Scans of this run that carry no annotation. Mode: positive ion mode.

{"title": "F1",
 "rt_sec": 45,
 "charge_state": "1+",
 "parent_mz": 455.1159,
 "m_z": [66.031,174.052,302.962,304.974,455.115],
 "rel_int": [62,92,83,74,999]}

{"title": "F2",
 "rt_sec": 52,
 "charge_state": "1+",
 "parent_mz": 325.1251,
 "m_z": [55.058,70.066,84.081,100.076,130.884,145.048,159.039,325.125],
 "rel_int": [66,124,105,96,80,77,68,999]}

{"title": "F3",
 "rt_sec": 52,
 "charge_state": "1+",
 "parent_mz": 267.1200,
 "m_z": [120.081,151.040,267.119],
 "rel_int": [48,58,999]}

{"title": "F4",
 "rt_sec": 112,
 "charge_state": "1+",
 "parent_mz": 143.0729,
 "m_z": [55.055,56.965,57.035,71.050,71.952,72.081,84.960,85.065,96.863,97.008,102.970,117.070,120.023,120.981,128.063,143.073],
 "rel_int": [36,24,21,29,30,34,999,28,27,46,196,28,282,107,33,571]}

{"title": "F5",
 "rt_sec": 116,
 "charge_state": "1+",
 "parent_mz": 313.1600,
 "m_z": [70.065,84.081,279.058,313.161],
 "rel_int": [44,85,50,999]}

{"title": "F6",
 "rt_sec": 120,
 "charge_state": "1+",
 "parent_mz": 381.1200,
 "m_z": [61.068,109.979,176.103,266.083],
 "rel_int": [808,999,966,950]}

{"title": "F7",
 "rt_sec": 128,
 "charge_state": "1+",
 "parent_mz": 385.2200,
 "m_z": [60.045,60.076,367.169,367.212,385.225],
 "rel_int": [42,48,64,69,999]}

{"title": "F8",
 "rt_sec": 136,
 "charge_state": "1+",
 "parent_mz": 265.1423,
 "m_z": [70.065,85.065,93.070,99.044,109.065,123.080,135.081,147.081,149.096,159.117,187.112,189.091,201.128,204.138,205.122,207.102,247.133,265.142],
 "rel_int": [44,58,123,174,68,66,54,62,50,46,71,48,56,134,246,125,158,999]}

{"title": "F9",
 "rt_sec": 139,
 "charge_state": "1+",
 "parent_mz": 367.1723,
 "m_z": [70.065,84.081,86.096,99.044,112.112,129.138,130.085,222.113,249.112,260.790,343.143,349.121,367.173],
 "rel_int": [51,104,31,27,32,34,31,35,34,27,42,34,999]}

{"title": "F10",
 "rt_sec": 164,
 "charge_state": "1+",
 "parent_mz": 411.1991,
 "m_z": [70.066,72.081,84.081,142.970,156.077,184.073,203.999,253.005,281.131,393.190,398.492,411.196],
 "rel_int": [74,32,59,30,43,40,31,40,40,53,39,999]}

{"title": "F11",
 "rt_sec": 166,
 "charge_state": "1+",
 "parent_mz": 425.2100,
 "m_z": [70.066,112.076,234.733,395.799,407.208,425.216],
 "rel_int": [41,27,35,30,59,999]}

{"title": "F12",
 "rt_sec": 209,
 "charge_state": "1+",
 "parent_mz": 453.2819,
 "m_z": [70.099,82.979,83.086,84.081,95.049,137.060,137.097,180.101,195.098,218.006,435.230,435.280],
 "rel_int": [381,401,445,458,585,511,506,999,672,413,813,775]}

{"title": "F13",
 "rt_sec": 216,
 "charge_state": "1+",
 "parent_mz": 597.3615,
 "m_z": [86.053,89.060,92.001,141.117,162.071,168.102,180.102,183.867,185.828,406.959,597.361],
 "rel_int": [56,97,69,67,71,73,145,64,79,68,999]}

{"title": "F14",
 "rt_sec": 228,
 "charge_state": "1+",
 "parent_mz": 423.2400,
 "m_z": [83.049,83.086,95.049,99.044,107.086,109.065,121.101,125.096,135.080,139.076,141.092,151.111,165.091,175.113,179.106,342.756,348.293,423.241],
 "rel_int": [64,120,92,58,109,85,59,92,84,76,74,56,69,75,73,66,64,999]}

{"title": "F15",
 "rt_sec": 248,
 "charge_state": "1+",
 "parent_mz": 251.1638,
 "m_z": [81.070,93.070,95.049,95.086,99.044,105.070,107.086,109.065,121.065,121.101,123.081,125.096,131.086,143.086,147.117,165.128,175.111,233.153],
 "rel_int": [688,551,365,722,721,420,618,677,388,508,649,999,371,375,390,560,571,702]}

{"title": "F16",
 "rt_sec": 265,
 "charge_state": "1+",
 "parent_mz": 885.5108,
 "m_z": [130.912,164.072,180.102,301.726,343.166,344.171,363.874,462.863,468.247],
 "rel_int": [30,38,280,31,999,111,31,36,191]}

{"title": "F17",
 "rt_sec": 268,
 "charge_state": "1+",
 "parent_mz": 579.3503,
 "m_z": [83.049,83.086,95.086,99.044,107.086,111.080,121.064,121.137,122.882,125.096,165.091,180.102,211.114,249.147,463.267,579.354],
 "rel_int": [75,62,91,65,56,77,84,55,60,70,62,132,58,71,110,999]}

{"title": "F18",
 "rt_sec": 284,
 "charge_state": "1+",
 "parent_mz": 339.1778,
 "m_z": [67.055,71.086,91.055,93.070,95.049,95.086,99.044,107.086,109.065,109.101,121.101,123.080,125.096,133.101,145.101,149.096,153.091,339.178],
 "rel_int": [40,39,33,47,42,62,40,50,53,37,39,41,43,38,37,45,39,999]}

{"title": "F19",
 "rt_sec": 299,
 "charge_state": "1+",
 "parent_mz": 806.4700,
 "m_z": [103.961,180.102,181.105,196.180,206.081,210.113,222.113,241.883,256.062,275.759,305.185,329.186,350.145,372.901,389.206,405.776,514.290,643.768],
 "rel_int": [23,999,40,28,28,197,58,25,29,25,45,30,24,24,121,27,102,28]}

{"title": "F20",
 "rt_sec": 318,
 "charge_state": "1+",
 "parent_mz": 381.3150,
 "m_z": [81.070,83.086,93.070,95.086,107.085,109.101,123.081,125.096,133.101,137.060,145.101,169.102,171.117,209.133,211.148,251.180,363.304,381.309],
 "rel_int": [390,156,313,406,359,367,160,259,302,363,270,428,160,397,779,450,295,999]}

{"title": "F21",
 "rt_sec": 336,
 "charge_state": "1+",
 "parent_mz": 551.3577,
 "m_z": [81.070,83.086,119.086,124.076,125.096,126.091,136.112,137.115,153.091,180.102,181.105,259.181,305.185],
 "rel_int": [24,21,21,20,31,35,451,21,32,999,46,138,48]}

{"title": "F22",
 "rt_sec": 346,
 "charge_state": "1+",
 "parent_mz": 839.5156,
 "m_z": [125.096,180.102,257.165,409.184,411.198,412.200,429.208,529.727,641.218],
 "rel_int": [57,121,94,99,999,87,837,67,74]}

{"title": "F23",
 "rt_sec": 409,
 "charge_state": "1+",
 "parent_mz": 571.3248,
 "m_z": [125.096,148.073,202.084,203.087,315.168,316.172,327.168,571.327],
 "rel_int": [40,190,999,54,624,38,309,37]}

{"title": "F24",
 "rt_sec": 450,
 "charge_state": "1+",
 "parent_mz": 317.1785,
 "m_z": [51.077,56.965,57.953,64.030,77.017,317.176],
 "rel_int": [57,54,48,47,53,999]}

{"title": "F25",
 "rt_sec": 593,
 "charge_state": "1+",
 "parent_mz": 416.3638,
 "m_z": [150.067,151.075,152.080,177.091,191.106,205.121,416.365],
 "rel_int": [220,999,80,113,252,51,433]}

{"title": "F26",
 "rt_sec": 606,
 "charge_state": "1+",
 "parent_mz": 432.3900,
 "m_z": [57.070,88.092,162.188,164.084,165.091,166.094,167.097,205.123,206.125,300.335,432.386],
 "rel_int": [37,48,40,400,999,834,180,52,65,49,276]}

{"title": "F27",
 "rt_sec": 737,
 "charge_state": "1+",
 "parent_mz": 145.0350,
 "m_z": [62.929,84.960,90.948,97.008,102.970,103.955,120.981,121.966,122.019,140.030],
 "rel_int": [86,185,20,105,50,48,32,456,999,34]}

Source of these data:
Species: Homo sapiens
MS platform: Q Exactive
This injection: material: stool; extract: ethanol-water (9:1); treatment: sleep restriction/sleep loss; time: visit 1; method: C18 reverse phase, positive mode, Q Exactive
Study: ONR Primary - Stool
Keywords: metabolomics, GNPS, Humans, Sleep
